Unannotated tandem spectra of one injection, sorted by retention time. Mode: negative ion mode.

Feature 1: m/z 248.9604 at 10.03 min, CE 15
mz,intensity
178.064,100
159.035,69
108.953,59
112.986,55
60.961,55
148.069,53
99.926,41
101.932,39
120.154,39
64.898,37
177.958,37
200.043,37
170.810,35
77.985,33
124.036,33

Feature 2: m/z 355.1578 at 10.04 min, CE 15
mz,intensity
355.156,100
116.928,45
100.933,40
184.053,38
311.172,37
99.924,32
206.896,28
283.077,27
97.964,27
183.014,22
181.052,15
238.088,14
207.215,14
313.168,13
271.860,11
136.986,11
270.219,10
120.896,10

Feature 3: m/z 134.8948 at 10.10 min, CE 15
mz,intensity
134.895,100
107.036,79
99.926,76
108.021,47
93.036,35
134.892,26

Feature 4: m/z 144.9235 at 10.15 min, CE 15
mz,intensity
99.926,100
100.932,93
114.037,72
84.938,35

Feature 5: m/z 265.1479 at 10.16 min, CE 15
mz,intensity
265.145,100
96.960,90
187.037,40
179.022,31
139.911,21
223.166,18
199.851,17
116.931,16
121.028,13
166.028,13
154.993,10
196.099,10
164.011,10

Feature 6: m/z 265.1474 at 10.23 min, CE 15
mz,intensity
265.144,100
245.039,86
199.851,76
96.959,69
135.033,69
205.942,65
128.036,62
198.862,53
166.013,49
265.150,49
112.986,39
97.066,31
184.991,29
196.101,28
197.061,25
227.831,25
137.009,22
251.773,21

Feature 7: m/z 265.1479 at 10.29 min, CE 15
mz,intensity
265.150,100
199.851,50
96.960,45
99.927,38
125.908,34
119.050,32
187.039,26
109.066,24
97.030,24
125.928,19
120.058,19
184.009,19
116.927,17
166.976,15
201.021,14
199.006,14
166.953,13
97.023,13

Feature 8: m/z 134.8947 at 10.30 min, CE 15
mz,intensity
134.895,100
107.037,42
90.442,33
100.099,16
104.472,16

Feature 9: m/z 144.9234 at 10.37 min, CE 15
mz,intensity
99.926,100
100.935,50
84.939,32
87.876,17

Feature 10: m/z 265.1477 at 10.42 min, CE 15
mz,intensity
96.960,100
163.008,41
119.052,36
199.851,34
200.854,33
265.147,31
221.914,28
105.022,26
165.978,26
153.015,23
188.044,21
161.947,20
251.050,20
239.035,19
130.041,18
238.073,18
195.067,17
111.046,15

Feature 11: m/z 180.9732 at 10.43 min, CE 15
mz,intensity
95.033,100
50.518,98
140.911,98
117.177,49

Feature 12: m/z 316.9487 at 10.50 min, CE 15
mz,intensity
248.104,100
118.044,96
219.104,86
117.032,68
152.051,67
133.062,63
205.083,60
259.708,58
99.928,54
116.930,53
184.059,51
105.071,49
137.025,49
233.079,49
206.094,47
195.062,44
236.051,42
110.000,40

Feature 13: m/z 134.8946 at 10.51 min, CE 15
mz,intensity
108.783,100
134.894,92
56.458,72
99.926,72
109.019,72

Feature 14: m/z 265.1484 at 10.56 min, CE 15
mz,intensity
265.146,100
165.980,78
96.959,34
222.841,19
196.100,15
199.847,15
178.907,10
99.070,10
187.040,10
120.047,9
173.957,8
208.835,8
53.046,7
137.999,7
199.862,7
199.854,5

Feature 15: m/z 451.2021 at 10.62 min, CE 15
mz,intensity
451.200,100
227.128,68
127.115,62
112.986,60
116.927,51
216.171,43
198.864,35
226.995,34
159.099,27
354.803,27
213.127,26
102.958,22
132.962,22
71.013,21
166.020,21
240.055,20
240.834,19
300.021,19

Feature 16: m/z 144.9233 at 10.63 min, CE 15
mz,intensity
99.928,100
99.924,51
127.039,42
100.936,37

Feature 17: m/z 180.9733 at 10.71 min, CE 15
mz,intensity
53.049,100
125.035,88

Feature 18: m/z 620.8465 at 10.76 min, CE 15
mz,intensity
112.985,100
286.942,17
470.889,14
248.957,14
385.195,13
248.962,11
248.098,11
316.949,11
211.110,11
400.740,11
246.037,11
249.036,10
264.857,9
366.126,8
131.047,7
114.989,7
399.783,7
235.989,7

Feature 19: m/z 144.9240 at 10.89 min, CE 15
mz,intensity
82.386,100
100.934,78

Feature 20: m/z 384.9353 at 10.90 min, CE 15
mz,intensity
205.086,100
112.987,80
248.107,78
209.081,68
300.153,52
317.174,52
233.077,48
251.127,44
318.180,42
250.006,38
206.898,37
89.022,34
233.068,31
137.022,30
245.063,27
112.980,25
251.067,23
318.187,23

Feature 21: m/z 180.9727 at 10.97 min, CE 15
mz,intensity
99.927,100
58.592,29
90.652,22

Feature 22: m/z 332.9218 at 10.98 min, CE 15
mz,intensity
112.987,100
253.051,85
79.958,38
253.057,33
253.043,32
136.983,31
177.181,30
227.990,29
233.940,27
130.125,25
211.088,21
246.998,19
294.129,16

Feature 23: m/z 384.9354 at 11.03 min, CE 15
mz,intensity
317.173,100
317.180,39
248.108,38
152.050,32
205.049,26
249.111,26
248.100,24
180.040,22
111.044,21
112.984,18
220.112,17
133.066,16
206.058,16
234.084,16
168.043,16
118.988,15
205.087,15
297.074,14

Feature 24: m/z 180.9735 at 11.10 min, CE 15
mz,intensity
116.025,100
138.095,85
161.000,46
54.398,43

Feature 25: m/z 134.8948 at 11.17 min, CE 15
mz,intensity
99.924,100
134.894,86
101.923,56
98.940,35

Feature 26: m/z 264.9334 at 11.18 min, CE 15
mz,intensity
96.959,100
166.984,81
111.046,58
251.045,54
164.104,49
247.099,47
165.976,46
134.005,45
237.946,40
101.935,37
178.997,37
138.910,35
224.010,31
136.005,28
181.067,24
199.848,24
210.063,24
220.942,23

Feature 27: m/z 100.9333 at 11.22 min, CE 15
mz,intensity
99.925,100
100.926,33

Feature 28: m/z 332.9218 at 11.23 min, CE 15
mz,intensity
253.049,100
89.999,58
305.089,53
216.039,52
224.089,41
215.007,39
87.020,33
112.985,27
306.074,25

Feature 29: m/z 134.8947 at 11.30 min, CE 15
mz,intensity
93.034,100
108.022,60
113.060,44
79.935,40

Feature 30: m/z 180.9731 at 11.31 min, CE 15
mz,intensity
57.667,100
171.286,92
151.079,85
179.075,55
140.108,45

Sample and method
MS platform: Waters SYNAPT G2-S
